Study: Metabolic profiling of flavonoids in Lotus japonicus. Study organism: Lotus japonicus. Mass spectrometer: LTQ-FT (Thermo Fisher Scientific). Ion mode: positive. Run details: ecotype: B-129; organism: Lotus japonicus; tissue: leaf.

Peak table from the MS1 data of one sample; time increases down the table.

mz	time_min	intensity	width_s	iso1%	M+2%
279.153	22.62	4.7e4	5	-	-
391.287	22.62	2.6e4	9	-	-
805.360	22.62	2.4e4	18	-	-
378.031	22.62	2.4e4	4	-	-
550.200	22.62	2.0e4	5	-	-
808.337	22.63	4.1e4	22	-	-
815.367	22.63	3.9e4	18	31	-
542.215	22.63	3.3e4	13	40	-
401.677	22.63	2.2e4	19	-	-
307.188	22.65	1.0e5	5	-	-
816.335	22.65	1.0e5	18	82	-
675.797	22.65	2.5e4	9	77	-
300.086	22.66	7.7e4	6	-	-
674.294	22.66	6.6e4	20	-	-
664.801	22.66	5.5e4	20	-	-
1064.479	22.66	4.3e4	19	63	-
946.400	22.66	4.2e4	18	-	-
534.238	22.66	3.9e4	19	53	-
550.201	22.66	2.6e4	13	49	-
554.198	22.66	2.5e4	14	74	-
680.757	22.66	2.4e4	19	58	-
551.717	22.66	2.3e4	19	-	-
796.356	22.66	2.3e4	10	-	-
1077.463	22.66	2.0e4	9	-	-
815.869	22.68	4.4e4	8	-	-
424.176	22.68	3.7e4	6	-	-
556.710	22.69	9.7e4	19	37	-
284.109	22.69	9.4e4	17	-	-
272.618	22.69	4.8e4	15	-	-
260.114	22.69	2.9e4	10	-	-
806.362	22.69	2.1e4	21	-	-
543.230	22.71	1.0e5	20	-	-
325.115	22.71	5.1e4	13	-	-
424.177	22.71	4.8e4	10	-	-
946.899	22.71	3.9e4	16	-	-
803.827	22.71	2.9e4	19	-	-
674.786	22.71	2.7e4	17	-	-
271.114	22.71	2.3e4	18	-	-
561.210	22.73	4.4e4	18	-	-
685.308	22.73	3.9e4	7	-	-
